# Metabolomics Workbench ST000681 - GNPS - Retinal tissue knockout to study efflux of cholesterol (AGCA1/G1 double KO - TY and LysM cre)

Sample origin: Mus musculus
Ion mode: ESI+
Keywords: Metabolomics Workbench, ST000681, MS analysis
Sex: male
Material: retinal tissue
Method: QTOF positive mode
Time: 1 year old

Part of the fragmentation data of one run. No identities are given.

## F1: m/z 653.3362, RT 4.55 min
strong (>30%): 605.3159 643.2953
medium (5-30%): 493.1952 592.4539 626.4167 643.4452 653.3413
weak (<5%): 399.1474 417.1608 473.2181

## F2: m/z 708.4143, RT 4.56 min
strong (>30%): 605.3116 643.2926 708.4169
medium (5-30%): 88.1121 592.4524 626.4158 643.4382 653.3373
weak (<5%): 184.0723 399.1519 417.1603 447.1646 493.1928 506.3539 643.5315 661.3010 690.4902 701.3343

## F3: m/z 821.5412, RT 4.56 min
strong (>30%): 708.4186 708.4979
medium (5-30%): 350.1703 568.3378 592.4551 605.3184 626.4154 643.2978 653.3438 786.5043 821.5302
weak (<5%): 184.0735 219.1749 643.4431 661.2977 690.4858 804.5332

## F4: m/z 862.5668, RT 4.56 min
strong (>30%): 708.4181 708.4990 821.5353 862.5665
medium (5-30%): 219.1755 350.1715 568.3398 592.4510 605.3220 643.2930 653.3332 786.5052
weak (<5%): 59.0625 184.0710 386.2790 626.4034 626.4332 643.3270 643.4453

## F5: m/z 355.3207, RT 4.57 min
strong (>30%): 338.3427
medium (5-30%): 57.0710 69.0714 128.1069 139.1139 198.1863 302.2865 303.2965 321.3145 355.3154
weak (<5%): 55.0548 67.0546 71.0887 87.0458 97.1010 121.1029 122.9285 123.1125 135.1149 137.1298 149.0197 191.1755 212.1887 247.2427 296.3066 323.2954 338.2197

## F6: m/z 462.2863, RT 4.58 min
strong (>30%): 417.1584 427.2478 451.3767
medium (5-30%): 444.3994
weak (<5%): 229.0026 361.1017

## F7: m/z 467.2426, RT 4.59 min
strong (>30%): 417.1591 427.2537 451.3783
medium (5-30%): 229.0016 444.3928 462.4065 467.2456
weak (<5%): 197.0105 198.9939 214.9815 247.0100 265.0705 281.0699 347.1463 361.0963 427.3285 434.1558 445.1100 451.2656 451.3448

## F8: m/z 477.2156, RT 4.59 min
strong (>30%): 335.1779 417.1599
medium (5-30%): 215.1422 223.0517 271.2047 279.1140 305.0337 361.0976 427.2514 451.3769 467.2443
weak (<5%): 59.0632 159.0802 213.1622 243.1730

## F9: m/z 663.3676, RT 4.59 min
strong (>30%): 509.1868 621.3123
medium (5-30%): 223.0513 271.2061 279.1160 335.1793 453.1204 565.2466 663.3723
weak (<5%): 215.1426 397.0636 433.1557

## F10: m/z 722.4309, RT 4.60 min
strong (>30%): 621.3112 722.4288
medium (5-30%): 102.1282 509.1830 565.2509
weak (<5%): 101.1078 223.0522 279.1137 335.1759 433.1621 453.1208 663.3741 663.4483 712.4232 712.5010 712.5376

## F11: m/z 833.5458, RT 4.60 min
strong (>30%): 621.3102 722.4311
medium (5-30%): 509.1846 565.2451 833.5411
weak (<5%): 453.1229 663.3657 722.3705

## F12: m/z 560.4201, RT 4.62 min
strong (>30%): 361.1942 417.2577 473.3189
medium (5-30%): 88.1124 249.0721 305.1327 335.1309 335.1708 490.3481 531.3870 560.4187
weak (<5%): 121.0982 335.1963 531.3505 531.4108

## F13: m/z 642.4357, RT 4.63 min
strong (>30%): 624.3213 625.3220
medium (5-30%): 455.1306 511.1906 512.1954 567.2557 568.2560
weak (<5%): 223.0524 224.0563 280.1191 281.1212 336.1829 337.1838 456.1329 510.1908 569.2582 623.3210 625.4084

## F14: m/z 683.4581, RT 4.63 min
strong (>30%): 623.3174 624.3215 625.3235
medium (5-30%): 455.1314 510.1895 511.1916 512.1928 513.1955 566.2545 567.2504 568.2595 569.2579 622.3126 641.3463 642.3525
weak (<5%): 223.0524 224.0554 272.2048 279.1131 280.1190 281.1231 335.1773 336.1815 337.1828 454.1245 456.1318 509.1843 621.3162 625.4246 642.4450

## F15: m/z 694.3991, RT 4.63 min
strong (>30%): 579.5345 623.3179 624.3203 694.3993
medium (5-30%): 74.0978 510.1872 511.1940 512.1985 567.2552 568.2545 621.3130 622.3163 625.3238
weak (<5%): 279.1135 280.1149 335.1743 336.1789 337.1841 454.1323 455.1330 509.1869 513.1996 566.2566 569.2653 641.3466 642.3460 683.3675 683.3982

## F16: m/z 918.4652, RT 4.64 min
strong (>30%): 503.1893 623.3174 694.4000 750.5062 918.4691
medium (5-30%): 184.0726 579.5370 621.3137 622.3133 624.3203 639.3428 640.3445 831.4328
weak (<5%): 223.9738 509.1838 510.1956 511.1913 512.1976 521.1966 565.2545 566.2553 567.2558 590.2189 625.3205 638.3372 641.3492 683.3700 694.5380 694.5713 695.5057 733.4514 750.4108

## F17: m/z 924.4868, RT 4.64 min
strong (>30%): 503.1859 918.4672 924.4849
medium (5-30%): 579.5367 621.3149 622.3209 623.3191 639.3431 640.3392 694.4020 750.5115 831.4317 837.4457
weak (<5%): 521.1932 566.2530 567.2539 638.3286 647.5038 733.4629

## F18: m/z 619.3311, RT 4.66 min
strong (>30%): 509.1846
medium (5-30%): 223.0507 453.1227
weak (<5%): 241.0592 279.1142 397.0547 523.4438

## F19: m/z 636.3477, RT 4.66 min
strong (>30%): 509.1845
medium (5-30%): 223.0514 397.0554 453.1217 523.4492 558.4263
weak (<5%): 219.1714 231.0780 241.0685 279.1110 297.1211 558.3327 558.4971 619.2844 619.3061 619.3868

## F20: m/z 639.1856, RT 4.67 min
strong (>30%): 509.1845 510.1881 566.2498 622.3126
medium (5-30%): 215.1425 223.0508 224.0544 271.2054 272.2087 279.1140 280.1174 335.1768 336.1805 397.0609 453.1224 454.1261 565.2474 620.3354 621.3104 623.3649 623.7531 623.9548 624.1331 624.3240
weak (<5%): 213.1633 216.1462 241.0621 242.1981 243.1739 244.1773 297.1249 398.0663 433.1553 434.1588

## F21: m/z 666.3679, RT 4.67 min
strong (>30%): 509.1842 510.1888 621.3060 622.3096 659.2659 666.3669
medium (5-30%): 223.0490 279.1152 453.1247 454.1242 565.2449 566.2551
weak (<5%): 224.0554 271.2047 272.2090 280.1178 335.1818 336.1739 397.0619 398.0623 433.1563 434.1597 508.5716

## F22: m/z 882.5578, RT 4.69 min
strong (>30%): 696.5056 697.5073
medium (5-30%): 695.5026 709.4212
weak (<5%): 386.2768

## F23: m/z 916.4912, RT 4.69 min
strong (>30%): 697.5112
medium (5-30%): 621.3089 638.3376 695.5046 696.5089 882.5225
weak (<5%): 565.2449

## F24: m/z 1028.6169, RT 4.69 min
strong (>30%): 621.3109 638.3370 697.5108
medium (5-30%): 509.1851 565.2476 696.5011 882.5189 1028.6134
weak (<5%): 695.5047

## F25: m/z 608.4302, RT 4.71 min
strong (>30%): 509.1862 565.2499
medium (5-30%): 223.0528 279.1144 335.1762 397.0612 453.1247 591.4080 608.4381
weak (<5%): 119.0855 215.1427 241.0629 271.2065 297.1239

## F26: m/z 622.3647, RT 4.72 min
strong (>30%): 454.1276 509.1864 510.1895 566.2526
medium (5-30%): 215.1433 223.0519 224.0551 271.2062 272.2094 279.1151 280.1183 335.1782 336.1817 397.0616 398.0645 434.1595 453.1244 565.2498
weak (<5%): 159.0803 213.1637 216.1462 241.0624 241.1955 242.1986 243.1746 244.1775 297.1251 298.1291 433.1560 620.3368

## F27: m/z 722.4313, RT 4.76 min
strong (>30%): 621.3118 722.4291
medium (5-30%): 102.1282 509.1868
weak (<5%): 101.1076 223.0516 271.2052 279.1147 335.1771 397.0616 433.1514 453.1238 565.2504

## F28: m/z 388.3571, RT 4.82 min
strong (>30%): 371.3149 388.3578
medium (5-30%): 129.0547 147.0648 241.1794 259.1911 371.2292
weak (<5%): 57.0727 101.0614 105.0699 111.0441 122.0964 133.0872 339.2895

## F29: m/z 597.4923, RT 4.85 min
strong (>30%): 441.2984 597.4888
medium (5-30%): 313.2741 339.3297
weak (<5%): 59.0636 267.2665

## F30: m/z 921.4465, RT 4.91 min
strong (>30%): 697.5203 882.5272
medium (5-30%): 301.1404 505.2031 506.2064 643.2919 834.4501

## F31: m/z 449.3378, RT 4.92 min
strong (>30%): 59.0627 449.3399
medium (5-30%): 366.2631
weak (<5%): 284.2961 366.3726

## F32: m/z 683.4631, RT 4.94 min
strong (>30%): 458.4188 625.4101 642.4388 683.4673
medium (5-30%): 59.0619 325.3095 385.2951 505.3509
weak (<5%): 449.3389 519.3340 623.3222 625.3187 642.5734

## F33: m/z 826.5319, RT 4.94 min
strong (>30%): 625.4131 683.4651 826.5394
medium (5-30%): 184.0722 458.4229 642.4432
weak (<5%): 385.2965 391.2864 419.3183 505.3513 623.3162 683.3694 683.5619

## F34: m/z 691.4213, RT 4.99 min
strong (>30%): 301.1412 354.3725 413.2664 691.4116
medium (5-30%): 506.4162
weak (<5%): 284.2955 464.3898

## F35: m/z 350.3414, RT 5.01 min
strong (>30%): 301.1405
medium (5-30%): 149.0214 350.3426
weak (<5%): 205.0853 273.1682 313.1580

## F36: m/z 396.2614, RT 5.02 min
strong (>30%): 301.1405 350.3355 383.3308
medium (5-30%): 59.0617 313.1420 350.3602 381.2802 381.3617
weak (<5%): 101.0588 149.0215 151.0205 253.1912 273.1665 340.3469 379.3628 381.2010 381.3033 381.3856 383.1411 383.2184

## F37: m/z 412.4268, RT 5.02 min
strong (>30%): 301.1395 350.3450 383.3313
medium (5-30%): 59.0508 59.0634 87.0458 313.1388 363.3212 381.2971 381.3165 395.2659 395.3485 395.3902 396.2623 412.4224
weak (<5%): 57.0371 117.0874 123.1149 175.1283 203.1276 233.1775 273.1729 340.3456 363.3679 365.3211 367.2687 379.2061 381.2413 381.3730 382.1320 383.2157 383.3803 395.3663 396.2206 396.3154 396.3976

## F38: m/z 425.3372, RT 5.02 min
strong (>30%): 301.1427 350.3378 383.3339 395.2632
medium (5-30%): 175.1349 381.3436 383.1591 383.2149 383.2986 395.3317 395.3694 395.3923 396.2741 396.3875 412.2383 412.2899 412.3188 412.3874
weak (<5%): 59.0631 88.1127 123.1190 203.1353 261.1551 273.1672 313.3319 351.3264 367.2584 379.2446 381.3088 393.3417 396.2491 396.3141 396.3566 408.4017 412.1984 412.4047

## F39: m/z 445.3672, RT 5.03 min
strong (>30%): 301.1400 350.3339 383.3306 395.3993 409.2751 412.2921 426.2987 445.3645
medium (5-30%): 59.0634 139.0733 161.1306 163.1538 165.0892 233.1670 350.3511 363.3060 383.2406 391.2479 395.2510 395.2678 395.3597 396.2536 409.3841 409.4169 412.3488 412.3811 412.4342 425.1942 425.2895 425.3329 425.3588 426.2251 426.2648 426.3363 426.3457 428.3783

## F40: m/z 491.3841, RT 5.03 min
strong (>30%): 59.0628 301.1345 383.3297 426.3079 491.3853
medium (5-30%): 101.1075 139.0735 193.0879 350.3429 379.3149 381.3149 395.2618 395.3969 396.2585 396.4072 409.2829 409.3221 409.3968 412.2942 412.3791 412.4335 425.3287 425.3486 426.2515 445.2263 445.3061 445.3633 445.3905
weak (<5%): 273.1671 376.1724 409.2987 412.3439 425.2568 425.2946 425.3645 426.2644
